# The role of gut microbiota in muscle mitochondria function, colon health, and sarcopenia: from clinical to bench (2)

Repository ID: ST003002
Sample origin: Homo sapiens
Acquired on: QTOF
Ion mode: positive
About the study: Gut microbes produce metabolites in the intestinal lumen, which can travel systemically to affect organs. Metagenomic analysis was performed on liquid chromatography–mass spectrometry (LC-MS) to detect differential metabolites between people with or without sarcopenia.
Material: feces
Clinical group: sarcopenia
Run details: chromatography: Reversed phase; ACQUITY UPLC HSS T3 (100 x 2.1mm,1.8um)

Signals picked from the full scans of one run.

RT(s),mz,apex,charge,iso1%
646,399.308,1.9e3,1,23
646,367.284,1.9e3,1,22
649,349.273,2.0e3,1,33
653,600.417,1.9e3,1,37
654,362.342,3.8e3,1,26
654,623.285,2.6e3,1,35
657,349.274,2.9e3,1,20
657,395.315,3.2e3,1,29
660,443.352,6.9e3,1,26
660,501.354,2.0e3,1,25
662,548.242,1.4e4,-,-
662,282.279,5.8e3,1,19
663,549.248,1.3e4,1,23
664,499.339,6.9e3,1,24
664,459.347,8.1e3,1,24
667,381.300,4.1e3,1,19
667,363.289,2.7e3,1,23
667,403.281,2.0e3,1,22
668,369.298,2.9e3,1,21
670,563.264,2.6e3,1,42
670,540.446,2.1e3,-,-
672,496.420,2.3e3,-,-
675,348.326,3.4e3,1,26
677,452.394,2.2e3,1,25
680,447.346,2.4e3,1,28
682,565.281,5.7e3,1,31
685,591.259,1.9e3,-,-
688,592.267,5.9e3,-,-
688,593.276,4.8e4,1,27
692,425.305,3.0e3,1,28
693,427.358,5.8e4,1,23
693,445.368,1.3e4,1,23
693,165.091,1.9e3,-,-
693,485.360,2.9e4,1,23
693,447.287,2.8e3,1,29
695,338.341,2.5e3,1,29
701,445.368,1.0e4,1,28
702,485.360,6.2e3,-,-
703,811.677,2.7e3,1,41
706,469.329,2.2e3,1,28
709,593.275,5.5e3,1,28
722,535.270,2.1e3,1,33
724,227.126,3.8e3,-,-
724,185.115,2.4e3,-,-
724,107.967,1.9e3,-,-
726,104.108,9.9e3,1,4
726,268.999,2.8e4,1,5
726,104.993,1.6e4,-,-
726,186.995,8.3e3,-,-
726,284.972,7.0e3,-,-
726,433.004,7.0e3,-,-
726,351.001,5.8e3,-,-
726,515.007,4.3e3,-,-
726,448.977,2.9e3,-,-
726,366.975,2.3e3,-,-
727,265.112,4.1e3,-,-
727,122.072,2.2e3,-,-
727,344.984,4.1e3,-,-
728,262.981,6.1e3,-,-
728,180.978,5.7e3,-,-
728,124.024,3.8e3,1,13
728,322.990,3.3e3,-,-
728,420.970,2.8e3,-,-
729,240.987,5.3e3,1,17
729,338.968,1.1e4,-,-
729,496.956,4.0e3,1,12
729,398.976,2.0e3,-,-
730,256.965,6.3e4,1,4
730,98.976,4.3e4,1,2
730,414.954,1.8e4,1,8
730,140.002,1.1e4,1,4
730,572.943,7.0e3,1,11
730,297.991,2.3e3,-,-
731,157.018,3.3e3,-,-
731,274.937,3.1e3,1,14
732,157.974,4.2e3,-,-
741,185.115,3.2e3,-,-
750,256.964,2.0e3,-,-
780,103.956,5.7e3,-,-
781,105.954,2.4e3,-,-
